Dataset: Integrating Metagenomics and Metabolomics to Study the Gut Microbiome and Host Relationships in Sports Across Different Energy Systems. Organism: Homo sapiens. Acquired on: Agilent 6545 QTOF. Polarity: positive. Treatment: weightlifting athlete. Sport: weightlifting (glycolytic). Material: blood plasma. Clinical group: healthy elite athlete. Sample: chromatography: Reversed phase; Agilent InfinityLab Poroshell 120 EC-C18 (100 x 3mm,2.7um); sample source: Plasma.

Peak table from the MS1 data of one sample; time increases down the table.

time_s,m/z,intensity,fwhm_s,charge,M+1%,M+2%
1044,1072.308,3.1e3,68,-,-,-
1044,547.404,2.8e3,29,-,-,-
1044,636.467,2.6e3,8,-,-,-
1044,868.515,2.4e3,32,-,-,-
1044,69.070,2.0e3,11,-,-,-
1044,888.485,1.8e3,11,-,-,-
1044,829.619,1.7e3,6,-,-,-
1045,601.528,6.1e3,8,1,44,-
1045,948.468,5.7e3,36,-,-,-
1045,986.256,5.3e3,66,1,42,-
1045,355.285,4.0e3,8,-,-,-
1045,1054.297,2.9e3,50,1,100,-
1045,878.475,2.5e3,27,-,-,-
1045,525.452,2.2e3,8,-,-,-
1046,766.652,6.8e3,32,-,-,-
1046,862.786,3.3e3,50,-,-,-
1046,924.279,2.9e3,24,1,93,77
1046,974.480,2.6e3,37,-,-,-
1046,631.484,2.5e3,29,-,-,-
1046,210.186,2.5e3,6,-,-,-
1046,861.513,2.3e3,20,-,-,-
1046,575.501,2.2e3,7,-,-,-
1046,719.538,2.1e3,21,-,-,-
1046,802.585,2.1e3,7,-,-,-
1046,720.588,1.6e3,6,-,-,-
1047,882.490,8.7e3,42,-,-,-
1047,312.327,6.4e3,6,-,-,-
1047,589.445,6.3e3,7,-,-,-
1047,907.497,5.6e3,40,-,-,-
1047,896.453,4.5e3,34,1,62,-
1047,890.499,3.6e3,33,1,69,-
1047,699.597,2.8e3,35,-,-,-
1047,801.684,2.3e3,16,-,-,-
1047,384.347,1.9e3,12,-,-,-
1047,842.618,1.8e3,11,-,-,-
1048,545.419,6.9e3,7,-,-,-
1048,773.624,6.2e3,52,-,-,-
1048,561.488,5.7e3,19,1,46,-
1048,521.436,4.0e3,11,-,-,-
1048,932.508,3.1e3,100,-,-,-
1048,901.804,2.5e3,28,-,-,-
1048,976.494,2.5e3,29,-,-,-
1048,887.529,2.3e3,17,-,-,-
1048,1025.250,2.3e3,13,-,-,-
1048,890.806,2.3e3,27,-,-,-
1049,566.413,3.6e3,9,-,-,-
1049,1056.297,3.4e3,30,1,57,-
1049,876.802,3.2e3,46,-,-,-
1049,778.692,2.2e3,50,-,-,-
1049,875.789,1.8e3,12,-,-,-
1049,898.785,1.8e3,8,-,-,-
1050,822.755,3.8e3,32,-,-,-
1050,458.348,2.4e3,17,-,-,-
1050,922.470,2.3e3,37,-,-,-
1050,851.790,2.2e3,15,-,-,-
1050,567.417,2.2e3,11,-,-,-
1050,811.466,2.1e3,21,-,-,-
1050,927.332,2.1e3,7,-,-,-
1050,942.341,1.9e3,16,-,-,-
1051,128.107,8.0e3,5,-,-,-
1051,284.332,7.4e3,85,-,-,-
1051,888.803,7.2e3,49,-,-,-
1051,109.101,7.2e3,8,-,-,-
1051,431.353,7.1e3,9,-,-,-
1051,135.117,6.9e3,6,-,-,-
1051,100.076,5.2e3,4,-,-,-
1051,848.772,5.0e3,31,1,64,-
1051,532.441,3.9e3,19,-,-,-
1051,447.347,3.7e3,12,-,-,-
1051,900.802,3.3e3,44,-,-,-
1051,571.434,3.0e3,20,-,-,-
1051,155.070,2.8e3,22,-,-,-
1051,441.299,2.5e3,7,-,-,-
1051,265.253,2.4e3,9,-,-,-
1051,304.334,2.0e3,23,-,-,-
1051,686.441,1.9e3,5,-,-,-
1052,156.139,8.1e3,5,-,-,-
1052,142.123,7.9e3,6,-,-,-
1052,170.154,7.4e3,6,-,-,-
1052,515.414,7.0e3,17,-,-,-
1052,296.296,6.9e3,4,-,-,-
1052,69.070,6.9e3,5,-,-,-
1052,97.101,6.7e3,6,-,-,-
1052,599.464,6.2e3,10,-,-,-
1052,121.101,6.0e3,6,-,-,-
1052,537.395,5.6e3,12,1,33,-
1052,1000.789,5.2e3,6,1,93,-
1052,111.117,4.7e3,7,-,-,-
1052,123.117,4.5e3,7,-,-,-
1052,139.112,4.3e3,5,-,-,-
1052,149.133,4.2e3,6,-,-,-
1052,95.086,4.2e3,9,-,-,-
1052,600.470,4.1e3,31,-,-,-
1052,656.511,4.0e3,13,-,-,-
1052,55.055,3.9e3,5,-,-,-
1052,107.086,3.8e3,8,-,-,-
1052,57.070,3.7e3,23,-,-,-
1052,83.086,2.9e3,4,-,-,-
1052,360.324,2.6e3,4,-,-,-
1052,336.327,2.4e3,33,-,-,-
